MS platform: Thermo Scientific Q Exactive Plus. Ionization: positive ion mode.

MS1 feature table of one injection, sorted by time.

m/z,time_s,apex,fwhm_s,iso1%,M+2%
514.298,528,1.1e6,3,52,-
391.723,528,9.5e5,6,34,-
782.438,528,7.1e5,8,37,-
510.283,528,6.3e5,10,45,-
525.307,529,2.8e6,10,51,-
384.235,529,2.2e6,4,-,-
398.233,529,1.9e6,4,44,-
429.275,529,6.0e5,4,44,-
812.484,530,2.2e6,4,37,10
462.197,531,9.0e5,13,20,-
335.160,531,7.7e5,5,-,-
516.793,531,1.2e6,8,54,-
523.303,532,3.6e6,5,49,-
98.512,532,2.1e6,220,-,-
576.322,532,1.9e6,4,30,6
475.217,532,1.6e6,5,24,-
569.371,532,1.2e6,3,59,-
520.275,532,9.9e5,5,-,-
1092.673,532,9.8e5,3,56,16
408.165,532,8.3e5,3,22,-
430.283,532,7.0e5,3,-,-
508.279,532,7.0e5,7,47,-
557.831,532,5.5e5,3,60,-
554.348,533,6.7e5,6,52,-
88.076,535,2.8e6,28,-,-
536.311,535,8.2e5,4,52,-
281.102,535,4.7e5,4,-,-
303.170,536,2.2e6,6,19,-
324.238,536,9.6e5,10,17,-
547.320,537,2.6e6,9,54,-
413.736,537,1.2e6,5,39,-
89.060,537,6.8e5,156,-,-
532.296,537,6.1e5,9,49,-
422.249,538,3.5e6,7,35,-
420.246,538,2.5e6,3,38,-
406.248,538,1.6e6,3,-,-
856.510,538,1.4e6,3,38,12
267.123,538,1.1e6,4,17,-
451.288,538,5.8e5,4,44,-
405.222,538,4.8e5,5,42,-
545.316,539,2.8e6,5,54,-
538.806,539,1.2e6,7,49,-
379.571,539,1.1e6,4,53,-
373.896,539,8.8e5,4,54,-
530.293,539,6.8e5,6,52,-
591.384,539,6.2e5,4,79,-
418.213,539,1.1e6,3,24,-
390.923,539,6.7e5,4,53,-
1136.700,539,5.8e5,4,53,-
576.360,539,5.5e5,7,52,-
452.296,540,5.8e5,4,34,-
558.325,541,6.5e5,4,56,-
554.310,542,5.8e5,10,50,-
506.223,543,1.3e6,10,23,-
620.349,543,1.6e6,4,31,-
519.243,544,1.3e6,5,26,-
560.820,544,9.8e5,6,52,-
466.201,544,6.2e5,3,18,-
613.398,544,5.9e5,3,65,-
564.302,544,5.4e5,6,23,-
394.247,545,3.0e6,4,59,-
567.330,545,2.9e6,5,49,-
569.333,545,2.5e6,8,58,-
399.923,545,2.3e6,4,66,-
388.571,545,1.9e6,4,67,-
552.306,545,5.8e5,6,79,-
395.583,545,5.7e5,4,38,-
429.239,545,4.8e5,9,44,-
444.262,546,3.4e6,8,44,-
442.259,546,3.1e6,3,46,-
435.749,546,1.5e6,5,40,-
900.537,546,1.1e6,3,41,-
428.262,546,9.8e5,3,-,-
427.236,546,5.8e5,4,42,-
473.301,546,5.8e5,4,39,-
580.337,547,5.9e5,4,53,-
474.309,547,5.1e5,4,39,-
576.323,548,5.2e5,10,56,-
633.292,550,7.4e5,3,40,-
414.598,551,4.1e6,4,65,-
604.366,551,3.8e6,4,68,-
403.247,551,3.2e6,4,62,-
418.213,551,1.1e6,3,25,-
398.907,551,6.3e5,5,67,-
597.856,551,3.3e6,6,58,-
591.346,551,2.2e6,9,56,-
589.343,551,1.8e6,5,58,-
410.258,551,1.6e6,5,57,-
582.833,551,7.9e5,7,61,-
468.307,551,6.7e5,6,30,-
404.582,551,6.2e5,5,71,-
451.252,552,5.9e5,8,39,-
464.272,553,3.0e6,3,42,-
450.275,553,7.5e5,3,-,-
449.248,553,5.6e5,5,48,-
602.351,553,5.5e5,3,68,-
466.275,554,3.4e6,8,45,-
505.294,554,1.7e6,3,23,-
457.762,554,1.4e6,5,45,-
550.249,554,1.3e6,10,27,-
944.563,554,7.9e5,4,46,-
184.115,555,1.8e6,5,8,-
664.375,555,1.4e6,4,36,-
563.270,555,1.1e6,5,26,-
496.322,555,4.8e5,3,54,-
417.922,555,4.1e6,4,63,-
626.379,556,2.8e6,4,57,-
613.359,556,2.1e6,8,58,-
407.906,556,9.6e5,4,55,-
424.933,557,3.2e6,6,58,-
619.869,557,2.9e6,5,57,-
611.356,557,1.6e6,5,63,-
419.258,557,1.3e6,5,57,-
413.582,557,1.2e6,5,66,-
604.846,558,6.8e5,8,56,-
422.254,559,5.5e5,4,-,-
414.306,559,4.8e5,9,20,-
486.285,560,3.0e6,3,48,-
988.589,560,6.8e5,3,51,-
473.265,560,5.5e5,10,45,-
472.288,560,4.9e5,3,-,-
656.906,561,4.3e6,3,65,-
488.288,561,3.7e6,8,46,-
648.392,561,2.2e6,3,72,-
635.372,561,1.8e6,7,62,-
479.775,561,1.7e6,4,47,-
471.261,561,6.9e5,4,51,-
626.859,561,6.3e5,7,59,-
458.970,561,5.6e5,3,63,-
518.335,561,4.7e5,3,45,-
641.882,562,2.1e6,5,60,-
633.369,562,1.4e6,5,54,-
422.582,562,1.2e6,5,77,-
433.933,563,2.2e6,5,69,-
428.258,563,2.1e6,5,63,-
279.180,563,1.1e6,10,16,-
296.207,563,7.4e5,10,14,-
429.593,563,6.3e5,6,62,-
88.076,563,2.5e6,22,-,-
272.201,563,7.3e5,4,18,-
436.930,563,6.7e5,4,-,-
431.254,563,5.0e5,4,60,-
594.275,564,1.5e6,10,28,-
708.401,564,1.5e6,3,32,-
607.296,564,9.5e5,5,29,-
589.302,565,1.4e6,4,39,-
678.918,566,3.1e6,3,68,-
670.405,566,1.7e6,3,63,-
473.645,566,7.5e5,2,61,-
465.951,566,5.1e5,3,56,-
508.298,567,3.2e6,4,44,-
448.608,567,3.0e6,6,62,-
442.933,567,2.9e6,4,61,-
437.257,567,1.9e6,4,60,-
657.385,567,1.8e6,7,67,-
663.895,567,1.6e6,6,71,-
655.382,567,1.1e6,5,59,-
1032.616,567,5.6e5,4,51,-
438.593,567,4.8e5,6,56,-
501.788,568,1.6e6,5,56,-
444.268,568,1.4e6,6,61,-
495.278,568,7.7e5,8,48,-
493.274,568,7.1e5,5,45,-
648.871,568,5.6e5,6,67,-
445.930,568,5.6e5,4,71,-
642.361,568,5.4e5,7,50,-
312.217,569,1.6e6,5,19,-
136.022,569,1.2e6,13,-,-
451.605,569,9.7e5,4,-,-
613.299,570,1.1e6,5,33,-
343.166,570,5.0e5,4,-,-
700.931,571,2.5e6,3,63,-
692.418,571,1.3e6,3,76,-
488.320,571,8.2e5,2,56,-
453.268,571,6.0e5,6,64,-
457.608,572,3.2e6,6,68,-
463.284,572,2.9e6,6,74,-
694.421,572,2.7e6,7,70,-
451.933,572,2.3e6,5,75,-
679.397,572,1.3e6,8,61,-
685.908,572,1.1e6,6,64,-
651.322,572,8.3e5,5,37,-
677.395,572,7.2e5,5,56,-
530.311,573,3.0e6,3,50,-
638.301,573,1.2e6,10,30,9
385.231,573,9.5e5,4,34,-
752.427,573,9.4e5,4,33,-
460.605,573,6.5e5,4,67,-
458.332,573,5.8e5,8,19,-
447.593,573,5.6e5,6,54,-
458.944,574,1.4e6,8,73,-
523.801,574,1.3e6,5,52,-
466.279,574,7.7e5,4,-,-
515.287,574,6.1e5,5,54,-
532.314,575,3.3e6,7,50,-
731.458,575,3.0e6,3,72,-
722.945,575,1.0e6,3,74,-
517.291,575,5.8e5,10,50,-
503.329,575,4.8e5,3,57,-
472.284,577,3.4e6,4,68,-
